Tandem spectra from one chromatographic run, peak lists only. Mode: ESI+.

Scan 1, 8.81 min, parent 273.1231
+++, >50%:
273.1238 / 230.0813
++, 15-50%:
158.9615 / 128.9508 / 96.9608
+, <15%:
174.0181 / 114.9713 / 111.9607 / 104.1079 / 59.0698 / 56.9089 / 55.9639

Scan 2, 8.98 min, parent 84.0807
+++, >50%:
84.0805
++, 15-50%:
56.0495

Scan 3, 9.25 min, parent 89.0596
+++, >50%:
72.0443 / 70.0650
++, 15-50%:
89.0597 / 72.0807 / 61.0285

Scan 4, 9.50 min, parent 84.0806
+++, >50%:
84.0807
++, 15-50%:
56.0498

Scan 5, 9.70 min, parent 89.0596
+++, >50%:
72.0443 / 70.0650
++, 15-50%:
89.0594 / 72.0806
+, <15%:
61.0284

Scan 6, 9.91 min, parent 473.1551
+++, >50%:
360.1065
++, 15-50%:
359.1219
+, <15%:
418.0651 / 414.0530 / 384.0773 / 368.0478 / 366.0673 / 362.0734 / 361.1081 / 342.0665 / 340.0535 / 230.0807 / 229.0972 / 212.0709

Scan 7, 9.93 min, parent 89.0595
+++, >50%:
72.0443 / 70.0650
++, 15-50%:
89.0594 / 72.0805
+, <15%:
55.9576

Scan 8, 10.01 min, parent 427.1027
+++, >50%:
411.1069
++, 15-50%:
385.0902 / 369.0968 / 369.0584 / 367.0808 / 345.0040
+, <15%:
370.0696 / 337.0677 / 261.0148 / 139.8919 / 137.0506 / 68.9041

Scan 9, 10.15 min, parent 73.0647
+++, >50%:
73.0645
++, 15-50%:
73.0281 / 72.0805

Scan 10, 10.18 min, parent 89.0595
+++, >50%:
72.0442
++, 15-50%:
72.0807 / 70.0649
+, <15%:
52.9050

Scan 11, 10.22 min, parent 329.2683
+++, >50%:
75.0260
++, 15-50%:
98.9840 / 91.0543
+, <15%:
286.2190 / 149.0230 / 117.0728 / 93.0365 / 76.0254

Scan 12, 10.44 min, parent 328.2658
+++, >50%:
75.0260
++, 15-50%:
98.9841
+, <15%:
304.2299 / 286.2194 / 117.0731 / 93.0367

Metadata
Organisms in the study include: Aspergillaceae sp., Meruliaceae sp.
MS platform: Q Exactive Plus
Study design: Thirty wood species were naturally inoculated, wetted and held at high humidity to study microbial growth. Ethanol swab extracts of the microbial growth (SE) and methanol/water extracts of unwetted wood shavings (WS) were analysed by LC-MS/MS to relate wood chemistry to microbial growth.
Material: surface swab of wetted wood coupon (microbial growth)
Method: reverse phase LC-MS/MS, Q Exactive Plus
Extract: ethanol swab extract
Title: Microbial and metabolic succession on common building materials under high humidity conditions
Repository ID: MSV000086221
